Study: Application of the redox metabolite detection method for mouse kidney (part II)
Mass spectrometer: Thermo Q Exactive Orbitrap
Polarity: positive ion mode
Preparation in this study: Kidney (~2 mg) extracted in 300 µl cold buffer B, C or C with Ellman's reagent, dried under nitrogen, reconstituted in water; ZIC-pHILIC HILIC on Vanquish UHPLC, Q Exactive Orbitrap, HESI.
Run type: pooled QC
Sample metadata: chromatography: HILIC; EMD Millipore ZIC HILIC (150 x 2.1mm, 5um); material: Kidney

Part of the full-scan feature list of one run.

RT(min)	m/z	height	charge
11.56	287.135	4.5e5	-
11.56	269.116	1.6e5	-
11.56	283.019	1.1e5	-
11.56	406.997	7.8e4	-
11.57	746.302	1.7e5	-
11.59	355.019	2.6e5	-
11.59	213.084	1.3e5	-
11.59	164.008	9.9e4	-
11.59	275.135	9.6e4	-
11.59	122.071	8.4e4	-
11.59	220.925	7.4e4	-
11.59	197.154	6.4e4	-
11.63	290.146	6.6e5	-
11.63	128.953	1.4e5	-
11.63	168.990	1.3e5	-
11.63	164.930	1.1e5	-
11.63	365.160	1.0e5	-
11.63	364.099	8.2e4	-
11.63	280.104	8.2e4	-
11.63	350.326	7.3e4	-
11.63	263.143	7.1e4	-
11.63	149.060	6.5e4	-
11.66	304.161	4.0e5	-
11.66	156.948	1.2e5	-
11.66	371.316	1.1e5	-
11.66	304.079	1.0e5	-
11.66	438.379	7.7e4	-
11.66	195.025	7.4e4	-
11.66	560.452	7.4e4	-
11.66	327.078	6.8e4	-
11.66	185.117	6.8e4	-
11.66	464.144	6.4e4	-
11.70	265.111	6.4e5	-
11.70	247.140	2.9e5	-
11.70	156.138	6.7e4	-
11.74	486.202	2.8e5	-
11.74	132.102	2.5e5	-
11.74	590.090	1.9e5	-
11.74	484.277	1.8e5	-
11.74	276.155	1.8e5	-
